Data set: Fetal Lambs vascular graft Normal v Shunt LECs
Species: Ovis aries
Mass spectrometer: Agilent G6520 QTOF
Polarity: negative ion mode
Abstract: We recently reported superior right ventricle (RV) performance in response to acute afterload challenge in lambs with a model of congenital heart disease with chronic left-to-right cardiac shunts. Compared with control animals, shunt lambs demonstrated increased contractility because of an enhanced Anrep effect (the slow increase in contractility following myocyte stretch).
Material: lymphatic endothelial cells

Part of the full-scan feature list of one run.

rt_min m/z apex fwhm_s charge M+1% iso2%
1.16 208.961 5.9e2 17 - - -
1.18 265.179 1.5e3 5 - - -
1.18 115.054 6.0e2 10 - - -
1.18 134.990 4.4e2 13 - - -
1.23 129.109 2.2e3 41 - - -
1.23 176.070 1.9e3 12 - - -
1.24 141.033 8.8e2 12 - - -
1.24 193.078 7.7e2 6 - - -
1.24 185.178 6.8e2 6 - - -
1.24 271.120 5.1e2 7 - - -
1.28 122.985 1.1e3 10 - - -
1.28 130.110 6.0e2 6 - - -
1.31 250.010 6.9e2 9 - - -
1.31 388.868 5.6e2 13 - - -
1.33 116.979 1.8e3 26 - - -
1.33 281.020 8.6e2 22 - - -
1.33 241.247 8.5e2 8 - - -
1.36 135.992 1.1e3 10 - - -
1.36 98.968 6.7e2 12 - - -
1.36 59.025 4.9e2 8 - - -
1.38 213.212 5.7e2 12 - - -
1.39 129.108 2.1e3 15 - - -
1.39 121.048 1.4e3 23 - - -
1.39 495.030 4.3e2 7 - - -
1.41 188.963 8.2e2 15 - - -
1.44 122.986 9.6e2 7 - - -
1.44 185.179 5.3e2 6 - - -
1.44 250.173 4.9e2 8 - - -
1.44 174.082 4.2e2 10 - - -
1.44 396.910 4.1e2 8 - - -
1.46 265.179 1.7e3 15 - - -
1.46 136.954 1.5e3 15 - - -
1.46 173.979 8.5e2 12 - - -
1.48 209.091 5.3e2 8 - - -
1.49 285.134 1.1e3 10 - - -
1.49 198.977 6.0e2 6 - - -
1.49 208.960 4.8e2 7 - - -
1.49 59.023 4.7e2 10 - - -
1.49 275.139 4.6e2 12 - - -
1.51 115.092 1.5e3 33 - - -
1.51 235.209 1.1e3 12 - - -
1.51 292.926 7.8e2 15 - - -
1.51 241.244 7.7e2 5 - - -
1.53 177.066 7.7e2 7 - - -
1.53 129.072 5.4e2 10 - - -
1.53 166.070 4.5e2 8 - - -
1.54 227.229 1.4e3 7 - - -
1.54 141.036 6.4e2 5 - - -
1.54 98.965 5.6e2 11 - - -
1.63 116.078 1.1e3 9 - - -
1.63 258.931 1.0e3 8 - - -
1.66 130.998 7.0e2 7 - - -
1.66 98.957 5.1e2 9 - - -
1.68 143.115 2.2e3 19 - - -
1.68 242.186 2.1e3 7 - - -
1.68 417.334 1.5e3 9 - - -
1.68 241.228 9.1e2 6 - - -
1.68 180.997 7.5e2 10 - - -
1.68 213.192 5.4e2 7 - - -
1.71 129.099 1.8e3 19 - - -
1.71 59.019 1.5e3 19 - - -
1.71 138.029 8.9e2 14 - - -
1.71 115.047 7.8e2 17 - - -
1.71 331.000 5.8e2 9 - - -
1.73 115.083 1.7e3 14 - - -
1.73 249.987 6.3e2 7 - - -
1.73 280.997 6.2e2 10 - - -
1.73 292.903 4.6e2 6 - - -
1.73 198.963 4.6e2 6 - - -
1.73 250.151 4.2e2 9 - - -
1.74 144.117 4.4e2 7 - - -
1.76 275.119 4.7e2 5 - - -
1.78 119.026 1.2e3 17 - - -
1.78 158.135 1.1e3 18 - - -
1.78 193.065 1.1e3 9 - - -
1.81 233.058 1.8e3 16 - - -
1.81 241.232 7.9e2 8 - - -
1.81 209.079 6.0e2 17 - - -
1.83 155.956 1.4e3 10 - - -
1.83 173.967 1.0e3 13 - - -
1.83 61.993 9.9e2 10 - - -
1.83 285.061 8.5e2 11 - - -
1.83 416.289 7.0e2 6 - - -
1.83 581.390 7.0e2 6 - - -
1.83 794.984 4.3e2 9 - - -
1.84 135.978 1.4e3 19 - - -
1.84 156.957 9.3e2 13 - - -
1.84 233.935 7.4e2 9 - - -
1.84 473.306 7.1e2 7 - - -
1.84 434.306 4.8e2 6 - - -
1.86 122.976 2.2e3 9 - - -
1.86 199.179 7.7e2 5 - - -
1.86 265.158 4.6e2 6 - - -
1.88 136.945 2.0e3 16 - - -
1.88 204.923 7.5e2 5 - - -
1.88 98.958 5.3e2 4 - - -
1.89 176.987 9.4e2 5 - - -
1.89 447.296 6.7e2 10 - - -
1.89 134.976 5.6e2 10 - - -
1.94 136.935 1.7e3 11 - - -
1.94 61.989 1.0e3 4 - - -
1.96 130.988 4.8e2 10 - - -
1.98 407.259 6.5e2 11 - - -
1.99 155.944 7.5e2 5 - - -
1.99 654.547 6.2e2 6 - - -
1.99 185.146 4.8e2 4 - - -
2.04 297.046 1.5e3 15 - - -
2.04 412.341 1.4e3 8 - - -
2.04 916.587 1.2e3 14 - - -
2.04 149.009 1.2e3 17 - - -
2.04 371.066 9.4e2 13 - - -
2.04 596.536 8.8e2 7 - - -
2.04 416.268 6.2e2 7 - - -
2.04 230.984 4.5e2 9 - - -
2.04 454.385 4.2e2 14 - - -
2.06 565.550 7.6e2 12 - - -
2.08 396.344 2.0e3 11 - - -
2.08 536.514 1.7e3 11 - - -
2.08 199.168 1.5e3 22 - - -
2.08 267.109 1.5e3 12 - - -
2.08 186.972 1.2e3 8 - - -
2.08 656.412 1.2e3 13 - - -
2.08 311.079 9.9e2 15 - - -
2.08 383.228 5.3e2 7 - - -
2.08 375.130 4.8e2 6 - - -
2.08 372.071 4.4e2 6 - - -
2.09 166.060 2.0e3 15 - - -
2.09 253.039 2.0e3 7 - - -
2.09 219.175 1.4e3 18 - - -
2.09 186.976 1.3e3 6 - - -
2.09 235.130 1.0e3 13 - - -
2.09 307.192 8.5e2 12 - - -
2.09 281.248 7.5e2 15 - - -
2.09 365.352 7.4e2 15 - - -
2.09 358.307 7.1e2 18 - - -
2.09 298.050 6.8e2 8 - - -
2.09 321.208 6.8e2 9 - - -
2.09 373.044 5.9e2 17 - - -
2.09 490.870 5.1e2 7 - - -
2.11 389.283 1.6e3 15 - - -
2.11 207.134 9.4e2 10 - - -
2.11 268.979 9.4e2 15 - - -
2.11 155.068 7.5e2 34 - - -
2.11 269.034 7.3e2 11 - - -
2.11 352.320 6.1e2 17 - - -
2.11 318.889 6.1e2 15 - - -
2.11 226.175 5.9e2 16 - - -
2.11 269.240 5.9e2 14 - - -
2.11 130.090 5.7e2 28 - - -
2.11 428.868 5.5e2 10 - - -
2.11 917.590 4.4e2 8 - - -
2.11 277.170 4.4e2 7 - - -
2.13 116.073 1.1e3 28 - - -
2.13 185.152 9.6e2 20 - - -
2.13 138.024 8.2e2 6 - - -
2.13 422.777 7.3e2 4 - - -
2.13 148.076 7.1e2 19 - - -
2.13 210.994 6.2e2 8 - - -
2.13 695.313 6.0e2 6 - - -
2.14 386.817 2.1e3 7 - - -
2.14 350.853 1.2e3 16 - - -
2.14 241.216 1.2e3 8 - - -
2.14 382.225 1.2e3 11 - - -
2.14 356.843 1.2e3 17 - - -
2.14 150.989 1.0e3 22 - - -
2.14 386.336 1.0e3 14 - - -
2.14 281.127 8.3e2 8 - - -
2.14 285.102 7.5e2 9 - - -
2.14 270.206 6.7e2 7 - - -
2.14 113.062 6.0e2 9 - - -
2.14 430.869 5.7e2 6 - - -
2.14 125.015 5.1e2 12 - - -
2.14 353.193 5.0e2 9 - - -
2.16 193.040 1.4e3 5 - - -
2.16 350.310 1.1e3 8 - - -
2.16 335.313 6.8e2 12 - - -
2.16 116.999 6.4e2 21 - - -
2.16 212.076 5.7e2 5 - - -
2.16 355.168 5.4e2 7 - - -
2.16 113.059 5.0e2 9 - - -
2.16 459.297 4.6e2 8 - - -
2.18 354.850 1.8e3 6 - - -
2.18 310.304 1.4e3 17 - - -
2.18 225.140 9.4e2 7 - - -
2.18 116.908 5.4e2 12 - - -
2.18 174.058 4.7e2 9 - - -
2.18 70.947 4.6e2 7 - - -
2.19 224.137 2.3e3 7 - - -
2.19 253.033 1.6e3 10 - - -
2.19 75.009 7.5e2 14 - - -
2.19 213.181 7.0e2 16 - - -
2.19 422.766 6.7e2 8 - - -
2.19 60.995 6.6e2 11 - - -
2.19 651.585 6.3e2 7 - - -
2.19 306.275 5.6e2 8 - - -
2.19 385.170 4.7e2 7 - - -
2.19 566.328 4.4e2 12 - - -
2.21 352.849 2.2e3 9 - - -
2.21 390.803 1.8e3 8 - - -
2.21 115.076 1.8e3 25 - - -
